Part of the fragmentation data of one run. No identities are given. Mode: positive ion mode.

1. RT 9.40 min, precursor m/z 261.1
strong (>30%): 261.1
medium (5-30%): 183.2 207.2 227.1 258.6 259.1 259.1 259.6 261.2

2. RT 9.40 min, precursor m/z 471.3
strong (>30%): 471.3
medium (5-30%): 82.9 121.1 151.1 173.1 187.0 206.4 273.1 285.8 294.1 297.0 304.9 309.1 331.2 349.3 421.2 424.8 452.3 468.3 469.3 469.4 471.3

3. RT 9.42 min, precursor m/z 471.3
strong (>30%): 471.3
medium (5-30%): 91.0 187.1 303.2 349.2 451.3 468.3 468.4 469.2 469.3 469.4 471.3
weak (<5%): 95.1 146.1 177.1 251.0 261.1 337.2 415.2 425.3 468.4 471.2

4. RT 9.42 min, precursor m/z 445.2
strong (>30%): 443.3 443.3 445.2
medium (5-30%): 109.1 149.0 149.0 165.2 203.2 221.1 277.0 285.1 301.1 335.6 399.2 443.2 445.3
weak (<5%): 108.0 149.0 227.1 301.1 398.1 400.2

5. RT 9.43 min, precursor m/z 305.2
strong (>30%): 305.2
medium (5-30%): 207.0 218.9 251.2 277.1 280.9 284.8 303.1 303.1 303.2 305.2
weak (<5%): 80.9 184.9 212.0 289.1 305.1

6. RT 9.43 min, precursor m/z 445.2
strong (>30%): 443.3 445.2
medium (5-30%): 223.1 249.2 299.2 300.1 360.0 399.2 400.2 440.9 443.3 445.1 445.3
weak (<5%): 89.1 149.0 275.1 290.0 294.0 320.2 408.2 431.3 439.2

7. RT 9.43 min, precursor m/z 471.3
strong (>30%): 471.3
medium (5-30%): 393.2 431.3 468.4 469.4 471.2
weak (<5%): 118.0 121.1 151.1 193.1 230.3 298.0 342.8 350.1 357.1 359.3 397.3 410.2 427.3 436.3 463.2 469.2

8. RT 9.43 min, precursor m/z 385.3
strong (>30%): 338.3 383.3 385.3
medium (5-30%): 81.0 98.9 122.0 146.0 148.0 157.1 159.1 169.2 240.3 245.1 279.2 291.1 301.0 303.2 321.3 341.2 342.2 383.2 385.4

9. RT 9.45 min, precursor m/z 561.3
strong (>30%): 282.3 310.3 559.4 559.5 561.3
medium (5-30%): 80.9 88.1 121.1 227.0 243.2 309.3 311.3 385.3 401.2 414.9 515.3 516.3 558.4 559.3 561.4 561.5 561.6

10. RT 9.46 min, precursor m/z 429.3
strong (>30%): 427.3 429.3
medium (5-30%): 261.1 427.3 429.2
weak (<5%): 165.0 171.0 176.1 177.2 195.1 227.0 246.1 259.0 289.1 293.0 295.2 338.3 381.3 383.3 385.3 397.2 413.3

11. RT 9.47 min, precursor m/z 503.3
strong (>30%): 503.3
medium (5-30%): 85.1 90.1 111.0 126.0 147.1 152.0 207.1 314.3 399.2 412.3 424.9 437.2 457.3 485.3 501.2 501.3 501.4 503.2 503.3
weak (<5%): 117.1 320.8

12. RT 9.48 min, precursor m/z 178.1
strong (>30%): 119.1 178.1
medium (5-30%): 143.0 154.0 160.0
weak (<5%): 91.1

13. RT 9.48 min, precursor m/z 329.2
strong (>30%): 329.2
medium (5-30%): 86.1 91.0 111.0 114.0 141.0 159.0 162.9 204.1 246.9 263.9 277.2 283.2 285.1 285.2 285.9 286.3 327.0 327.1 327.2 327.3 329.0

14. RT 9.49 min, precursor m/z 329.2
strong (>30%): 329.2
medium (5-30%): 155.0 162.9 163.0 183.0 196.8 198.0 201.2 207.1 215.1 230.1 242.3 249.2 261.2 284.2 286.2 313.1 327.2 329.2
weak (<5%): 195.1 283.1 283.2

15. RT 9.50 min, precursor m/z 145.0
strong (>30%): 122.0 132.0 145.0

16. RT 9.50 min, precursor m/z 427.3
strong (>30%): 427.3
medium (5-30%): 91.0 95.1 223.0 240.2 253.1 289.2 297.0 309.1 355.2 405.3 409.2 427.2 427.2
weak (<5%): 135.0 177.1 205.1 273.0 319.3 335.1 380.2 427.4

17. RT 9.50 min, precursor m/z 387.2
strong (>30%): 385.3 387.2
medium (5-30%): 198.0 355.3 385.3 387.3
weak (<5%): 80.9 108.0 119.0 128.1 139.1 217.1 231.1 235.0 241.1 283.1 309.9 341.2 341.2 345.0 367.3 385.2

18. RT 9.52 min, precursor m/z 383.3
strong (>30%): 383.3
medium (5-30%): 99.1 127.1 140.1 202.0 204.1 205.1 217.0 226.2 237.1 244.1 323.2 338.3 339.3 341.2 367.2 381.3 381.3 383.2 383.2 383.2 383.3

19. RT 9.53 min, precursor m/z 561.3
strong (>30%): 559.4 559.5 561.3
medium (5-30%): 106.5 200.9 215.2 223.1 264.1 282.3 310.3 310.7 363.1 364.2 386.9 387.0 397.2 430.1 433.1 459.3 515.3 517.3 559.3

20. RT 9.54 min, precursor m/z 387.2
strong (>30%): 387.2
medium (5-30%): 200.0 257.8 340.9 341.2 381.6 385.3 385.3 387.2
weak (<5%): 151.1 178.9 182.2 230.9 237.2 240.9 279.1 283.2 283.3 284.8 301.1 330.2 342.2

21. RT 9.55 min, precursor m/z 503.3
strong (>30%): 503.3
medium (5-30%): 205.1 227.1 237.1 289.1 457.3 458.3 501.3 501.3 503.2 503.5
weak (<5%): 121.0 162.0 347.2 367.3 387.1 399.2 400.2 500.3 501.4 503.0 503.4

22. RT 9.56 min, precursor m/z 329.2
strong (>30%): 329.2
medium (5-30%): 106.0 107.1 131.0 145.2 163.1 165.1 167.1 177.0 245.1 248.9 269.1 284.2 306.8 311.3 327.1 329.2

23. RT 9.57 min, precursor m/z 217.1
strong (>30%): 217.1
medium (5-30%): 91.0 143.1 215.1 217.2

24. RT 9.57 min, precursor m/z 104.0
strong (>30%): 104.1
medium (5-30%): 80.9 104.0

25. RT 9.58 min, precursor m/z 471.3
strong (>30%): 471.3
medium (5-30%): 80.9 81.1 87.0 107.0 119.0 147.1 185.1 242.3 258.1 273.1 348.2 350.7 353.2 417.3 459.3 468.3 468.4 469.3 471.0 471.2
weak (<5%): 209.1

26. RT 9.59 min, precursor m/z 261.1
strong (>30%): 261.1
medium (5-30%): 107.0 192.9 228.1
weak (<5%): 137.1 168.4 179.1 205.0 242.2

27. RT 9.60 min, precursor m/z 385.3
strong (>30%): 383.3 385.3 385.3
medium (5-30%): 79.1 80.9 89.1 119.1 133.1 136.0 159.1 167.1 179.1 181.0 229.1 229.1 239.1 264.1 339.3 341.2 383.2 383.2 385.2

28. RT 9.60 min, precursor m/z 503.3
strong (>30%): 503.3
medium (5-30%): 207.0 317.2 457.3 501.3 501.3 503.4
weak (<5%): 89.1 113.1 123.0 145.0 178.0 245.1 271.0 311.3 323.0 357.2 357.8 375.0 375.1 429.2 440.8

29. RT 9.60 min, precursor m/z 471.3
strong (>30%): 471.3
medium (5-30%): 133.1 137.0 226.9 303.1 376.0 423.3 468.4
weak (<5%): 77.0 80.9 152.4 205.1 233.1 255.9 271.2 285.8 401.0 424.3 443.8 461.8 469.0 469.3

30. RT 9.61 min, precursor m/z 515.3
strong (>30%): 515.4
medium (5-30%): 80.9 101.1 105.1 181.9 213.1 227.0 253.6 256.3 344.8 399.3 411.3 421.2 421.8 423.2 458.2 512.5 513.4 513.4 513.8 515.2 515.2

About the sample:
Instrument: maXis
Study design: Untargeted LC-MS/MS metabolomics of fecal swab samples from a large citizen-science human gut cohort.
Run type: blank
Dataset: AmericanGut3K dataset
Repository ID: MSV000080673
